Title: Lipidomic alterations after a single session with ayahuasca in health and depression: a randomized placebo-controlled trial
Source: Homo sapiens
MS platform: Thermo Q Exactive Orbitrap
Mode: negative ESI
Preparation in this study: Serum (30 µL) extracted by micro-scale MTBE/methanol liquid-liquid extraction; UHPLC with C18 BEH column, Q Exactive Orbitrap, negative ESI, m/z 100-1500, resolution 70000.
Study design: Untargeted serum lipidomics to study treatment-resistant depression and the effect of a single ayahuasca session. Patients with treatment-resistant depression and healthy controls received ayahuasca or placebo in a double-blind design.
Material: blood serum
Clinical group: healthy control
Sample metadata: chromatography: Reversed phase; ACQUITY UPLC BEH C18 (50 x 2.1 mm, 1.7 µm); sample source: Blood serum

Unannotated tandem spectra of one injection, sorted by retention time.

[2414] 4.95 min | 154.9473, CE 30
m/z (Th),int [%]
59.014,100
154.947,36
94.980,3
60.017,2

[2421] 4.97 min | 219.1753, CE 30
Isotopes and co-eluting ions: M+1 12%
m/z (Th),int [%]
219.175,100
59.014,99
174.992,34
217.003,20
60.017,11
175.996,10
178.985,6
61.988,5
61.018,3
132.981,2

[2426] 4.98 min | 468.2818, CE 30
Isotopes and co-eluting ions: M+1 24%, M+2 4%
m/z (Th),int [%]
61.988,100
59.014,37
406.288,5
407.287,4
60.017,3

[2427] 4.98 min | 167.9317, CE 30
m/z (Th),int [%]
82.954,100
61.988,78
84.951,10
125.097,6
76.970,5
149.009,5
167.932,4
166.051,2
150.989,2

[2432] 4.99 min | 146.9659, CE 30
m/z (Th),int [%]
61.988,100

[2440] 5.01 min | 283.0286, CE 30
m/z (Th),int [%]
201.025,100
59.014,54
281.249,45
202.027,21
202.987,11
203.022,6
217.004,6
174.992,4
157.035,4
200.945,4
159.015,3
61.988,2

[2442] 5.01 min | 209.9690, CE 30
m/z (Th),int [%]
124.991,100
96.960,11
61.988,10
167.020,9
172.958,7
154.947,6
59.014,4
167.144,4
127.001,3
209.968,2

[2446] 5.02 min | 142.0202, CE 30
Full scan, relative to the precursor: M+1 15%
m/z (Th),int [%]
59.014,100
60.017,3

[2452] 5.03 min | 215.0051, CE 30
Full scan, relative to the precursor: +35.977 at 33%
m/z (Th),int [%]
59.014,100
174.992,48
154.947,12
215.009,3

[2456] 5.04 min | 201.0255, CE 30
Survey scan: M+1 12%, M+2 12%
m/z (Th),int [%]
59.014,100
201.025,20
157.036,8
174.992,6
159.015,5
199.171,4

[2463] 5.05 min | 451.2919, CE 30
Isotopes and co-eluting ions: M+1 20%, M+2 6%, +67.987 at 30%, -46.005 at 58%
m/z (Th),int [%]
61.988,100
370.868,39
59.014,23
392.850,23
405.287,7
94.980,6
299.025,6
283.263,6
270.926,6
417.710,6
419.315,6
214.163,5

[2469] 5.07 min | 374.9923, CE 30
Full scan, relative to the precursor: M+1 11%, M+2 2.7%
m/z (Th),int [%]
217.003,100
59.014,33
174.992,21
61.988,15
218.006,9
274.881,8
314.874,7
292.892,5
374.992,4
226.987,2

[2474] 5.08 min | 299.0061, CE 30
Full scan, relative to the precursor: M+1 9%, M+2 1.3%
m/z (Th),int [%]
217.003,100
59.014,52
174.992,24
218.006,7
297.153,3
297.243,3

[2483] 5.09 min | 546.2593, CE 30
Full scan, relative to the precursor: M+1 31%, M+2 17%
m/z (Th),int [%]
61.988,100
59.014,6
141.017,5
154.947,4
217.003,2

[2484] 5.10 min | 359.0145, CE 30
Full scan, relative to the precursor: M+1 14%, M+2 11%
m/z (Th),int [%]
217.003,100
59.014,58
61.988,23
201.025,21
174.993,17
202.987,15
232.925,10
194.940,8
218.007,6
112.985,6
202.028,5
176.929,4
304.963,4
87.008,4
194.956,3
276.940,3
233.925,2
97.066,2

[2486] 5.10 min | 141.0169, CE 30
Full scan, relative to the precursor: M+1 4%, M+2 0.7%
m/z (Th),int [%]
59.014,100
60.017,2

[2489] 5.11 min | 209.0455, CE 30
m/z (Th),int [%]
124.991,100
61.988,12
96.960,12
167.020,8
172.958,7
154.948,5
127.001,4
59.014,4
207.012,4

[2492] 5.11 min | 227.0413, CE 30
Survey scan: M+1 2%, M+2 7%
m/z (Th),int [%]
59.014,100
167.020,3
60.017,3

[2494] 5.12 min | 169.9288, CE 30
m/z (Th),int [%]
61.988,100
82.954,73
84.951,72
125.097,10
153.092,3
169.929,3
111.081,2
127.113,2

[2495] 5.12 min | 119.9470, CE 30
m/z (Th),int [%]
61.988,100
59.014,23
93.035,7
119.947,3
118.041,2

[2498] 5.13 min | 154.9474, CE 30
m/z (Th),int [%]
59.014,100
154.947,35
60.017,3
94.981,2

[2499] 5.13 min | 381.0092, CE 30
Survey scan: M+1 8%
m/z (Th),int [%]
217.003,100
61.988,30
59.014,21
174.992,11
218.006,8
283.264,8
297.153,4

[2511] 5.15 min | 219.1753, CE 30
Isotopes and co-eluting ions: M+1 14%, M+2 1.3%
m/z (Th),int [%]
59.014,100
219.175,93
174.992,34
217.003,19
175.996,11
60.017,10
178.985,5
61.988,5
61.018,3

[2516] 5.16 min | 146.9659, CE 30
m/z (Th),int [%]
61.988,100

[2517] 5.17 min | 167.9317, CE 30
m/z (Th),int [%]
82.954,100
61.988,73
84.951,9
125.097,6
76.970,5
149.009,5
167.932,4
150.989,3
166.051,2
153.007,2

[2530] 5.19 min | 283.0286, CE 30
m/z (Th),int [%]
201.025,100
59.014,53
281.249,43
202.027,20
202.987,12
217.002,10
203.022,7
157.035,5
174.993,4
159.015,3
200.945,3
61.988,3

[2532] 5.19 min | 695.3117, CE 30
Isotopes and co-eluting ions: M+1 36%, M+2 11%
m/z (Th),int [%]
59.014,100
695.311,19
61.988,6
78.959,3

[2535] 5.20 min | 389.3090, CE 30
m/z (Th),int [%]
59.014,100
60.017,2

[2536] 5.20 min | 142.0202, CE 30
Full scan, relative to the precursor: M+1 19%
m/z (Th),int [%]
59.014,100
60.017,3

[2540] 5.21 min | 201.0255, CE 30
m/z (Th),int [%]
59.014,100
201.025,18
157.035,8
159.015,4
174.992,4
199.170,3
60.017,3

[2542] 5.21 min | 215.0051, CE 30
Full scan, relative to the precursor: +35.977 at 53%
m/z (Th),int [%]
59.014,100
174.992,55
154.947,12

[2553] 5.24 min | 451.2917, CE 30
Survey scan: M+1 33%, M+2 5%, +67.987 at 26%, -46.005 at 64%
m/z (Th),int [%]
61.988,100
370.868,32
392.851,31
59.014,19
94.981,8
371.871,7
390.861,6
405.286,6
91.918,5
367.854,5
327.996,5
301.351,5

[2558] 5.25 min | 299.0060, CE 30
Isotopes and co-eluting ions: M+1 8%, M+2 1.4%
m/z (Th),int [%]
217.003,100
59.014,52
174.992,25
218.006,8
297.153,4
297.244,3

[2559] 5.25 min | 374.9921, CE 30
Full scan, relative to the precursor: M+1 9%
m/z (Th),int [%]
217.003,100
59.014,30
174.992,17
61.988,13
314.874,8
274.881,7
218.006,6
359.153,5
291.092,5
292.892,4
374.994,3
226.987,3

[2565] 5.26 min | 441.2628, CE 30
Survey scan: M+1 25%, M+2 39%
m/z (Th),int [%]
217.003,100
61.988,76
59.014,66
370.866,41
202.988,38
292.892,24
112.985,19
174.992,14
360.977,11
359.016,10
201.026,10
218.007,9
91.916,9
274.881,8
75.947,7
202.204,7
222.847,6

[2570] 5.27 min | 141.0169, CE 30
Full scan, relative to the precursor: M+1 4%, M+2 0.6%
m/z (Th),int [%]
59.014,100
60.017,3

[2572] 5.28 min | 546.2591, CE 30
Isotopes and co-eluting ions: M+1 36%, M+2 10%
m/z (Th),int [%]
61.988,100
59.014,6
141.017,4
154.947,4

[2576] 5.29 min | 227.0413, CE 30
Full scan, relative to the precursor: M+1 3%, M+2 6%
m/z (Th),int [%]
59.014,100
167.020,4

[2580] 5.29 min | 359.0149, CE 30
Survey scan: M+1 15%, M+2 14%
m/z (Th),int [%]
217.003,100
59.014,58
201.025,24
61.988,21
174.992,20
202.988,15
232.924,14
194.940,8
304.965,7
112.986,5
202.027,5
176.929,5
218.005,4
276.936,4
194.926,3
269.035,3
73.029,3
192.958,3

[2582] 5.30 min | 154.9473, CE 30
m/z (Th),int [%]
59.014,100
154.947,34
60.017,2

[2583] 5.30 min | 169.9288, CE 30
m/z (Th),int [%]
61.988,100
82.954,78
84.951,77
125.097,11
153.092,4
167.932,3
127.113,3
169.929,2
89.024,2

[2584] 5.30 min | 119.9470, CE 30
m/z (Th),int [%]
61.988,100
59.014,24
93.035,7
119.947,3

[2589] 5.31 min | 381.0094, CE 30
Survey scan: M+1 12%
m/z (Th),int [%]
217.003,100
61.988,26
59.014,18
174.992,11
218.006,9
283.265,8
297.152,3
299.006,2

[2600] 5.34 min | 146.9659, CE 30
m/z (Th),int [%]
61.988,100

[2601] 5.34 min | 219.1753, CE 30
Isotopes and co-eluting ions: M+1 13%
m/z (Th),int [%]
59.014,100
219.175,89
174.992,36
217.003,20
60.017,11
175.996,10
178.985,6
61.988,4
61.018,3
132.982,2

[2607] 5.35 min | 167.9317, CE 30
m/z (Th),int [%]
82.954,100
61.988,73
84.951,11
125.097,7
76.970,6
149.009,5
167.932,4
150.989,3
166.051,2
94.980,2
153.007,2

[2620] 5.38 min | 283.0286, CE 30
m/z (Th),int [%]
201.025,100
59.014,50
281.249,33
202.027,20
202.987,13
157.036,6
203.022,5
174.993,5
217.003,4
159.015,4
200.945,3

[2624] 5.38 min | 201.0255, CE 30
m/z (Th),int [%]
59.014,100
201.025,18
157.036,8
159.015,4
174.992,4
199.170,3
60.017,3

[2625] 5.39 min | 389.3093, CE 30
m/z (Th),int [%]
59.014,100
60.017,2

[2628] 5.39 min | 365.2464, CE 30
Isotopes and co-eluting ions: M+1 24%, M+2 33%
m/z (Th),int [%]
292.891,100
274.881,65
201.025,41
283.265,32
59.014,30
202.987,26
61.988,19
293.890,18
217.002,18
112.986,18
294.889,15
232.925,15
275.880,10
202.027,10
304.965,7
174.992,7
203.022,6
284.267,6

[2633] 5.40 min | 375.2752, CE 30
m/z (Th),int [%]
217.003,100
59.014,34
174.992,19
226.987,16
61.988,10
314.873,8
218.006,8
274.881,6
291.091,6
359.154,5
317.036,4
292.891,4
82.954,3
360.155,3
316.871,2
315.874,2

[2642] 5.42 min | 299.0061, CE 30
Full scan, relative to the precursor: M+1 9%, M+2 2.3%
m/z (Th),int [%]
217.003,100
59.014,50
174.992,22
218.006,7
297.153,4
297.244,3

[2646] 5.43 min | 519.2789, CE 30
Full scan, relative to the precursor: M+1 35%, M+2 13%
m/z (Th),int [%]
112.986,100
68.996,35
61.988,9
59.014,5
154.948,3
217.003,3
82.954,2

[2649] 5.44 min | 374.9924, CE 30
m/z (Th),int [%]
217.003,100
59.014,34
174.992,17
218.006,7
314.873,7
61.988,6
274.880,5
226.987,5
292.891,4
374.992,3
359.154,2
291.091,2
317.036,2
279.233,2

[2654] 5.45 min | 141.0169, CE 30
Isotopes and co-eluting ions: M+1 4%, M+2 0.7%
m/z (Th),int [%]
59.014,100
60.017,3

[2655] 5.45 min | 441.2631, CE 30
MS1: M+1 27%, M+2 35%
m/z (Th),int [%]
61.988,100
217.003,57
59.014,45
202.986,20
91.918,19
174.993,13
324.079,12
92.923,10
345.133,10
436.782,9
232.732,9
230.259,9
170.828,9

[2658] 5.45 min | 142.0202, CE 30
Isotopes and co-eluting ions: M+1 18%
m/z (Th),int [%]
59.014,100
60.017,3

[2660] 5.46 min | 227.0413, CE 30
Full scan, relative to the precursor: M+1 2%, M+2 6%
m/z (Th),int [%]
59.014,100
167.020,3

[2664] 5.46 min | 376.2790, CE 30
m/z (Th),int [%]
217.003,100
59.014,37
226.987,34
174.992,18
61.988,11
317.037,10
218.007,8
314.874,7
274.881,5
292.890,4
208.976,4
227.987,3
281.247,3
82.954,3
210.955,2
316.873,2

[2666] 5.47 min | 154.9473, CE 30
m/z (Th),int [%]
59.014,100
154.947,38
60.017,3
94.981,2

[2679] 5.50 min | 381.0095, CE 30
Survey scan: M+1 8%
m/z (Th),int [%]
217.003,100
61.988,51
59.014,16
174.992,11
283.264,9
218.007,5
284.268,4

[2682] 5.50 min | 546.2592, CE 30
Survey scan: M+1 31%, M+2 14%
m/z (Th),int [%]
61.988,100
59.014,6
141.017,5
154.947,4

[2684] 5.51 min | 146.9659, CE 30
m/z (Th),int [%]
61.988,100

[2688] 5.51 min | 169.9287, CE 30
m/z (Th),int [%]
61.988,100
82.954,77
84.951,76
125.097,14
127.113,3
153.092,3
169.929,3
150.989,2
167.931,2
111.082,2
153.007,2

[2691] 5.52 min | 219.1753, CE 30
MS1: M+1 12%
m/z (Th),int [%]
59.014,100
219.175,87
174.992,36
217.003,20
60.017,11
175.996,11
178.985,6
61.988,5
61.018,3
132.982,2

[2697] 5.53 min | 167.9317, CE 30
m/z (Th),int [%]
82.954,100
61.988,75
84.951,11
125.097,7
149.009,6
76.970,6
167.932,4
150.989,3
153.007,3
166.051,3
94.981,2

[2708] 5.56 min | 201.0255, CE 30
m/z (Th),int [%]
59.014,100
201.025,21
157.036,7
159.015,5
174.992,4
199.170,3
60.017,2

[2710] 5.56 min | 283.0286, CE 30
m/z (Th),int [%]
201.025,100
59.014,56
281.249,39
202.027,19
202.988,14
217.003,8
174.992,7
157.036,7
203.023,6
200.946,5

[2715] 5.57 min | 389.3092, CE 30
m/z (Th),int [%]
59.014,100
60.017,2

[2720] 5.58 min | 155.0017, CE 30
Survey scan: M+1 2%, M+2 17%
m/z (Th),int [%]
59.014,100
60.017,3
94.981,2

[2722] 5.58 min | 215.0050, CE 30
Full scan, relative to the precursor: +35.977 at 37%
m/z (Th),int [%]
59.014,100
174.992,51
154.947,9
132.982,2

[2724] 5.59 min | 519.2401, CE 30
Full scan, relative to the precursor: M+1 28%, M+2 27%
m/z (Th),int [%]
112.986,100
68.996,36
61.988,22
59.014,15
154.947,11
217.003,9
82.954,4
483.264,3
412.826,3
269.972,3
465.154,3
97.066,3
200.234,3
111.080,2
57.047,2

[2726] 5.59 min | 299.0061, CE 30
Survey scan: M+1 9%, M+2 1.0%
m/z (Th),int [%]
217.003,100
59.014,51
174.992,23
218.006,8
297.153,3
297.243,3

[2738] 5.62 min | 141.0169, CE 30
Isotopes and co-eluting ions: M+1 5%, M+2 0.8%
m/z (Th),int [%]
59.014,100
60.017,3
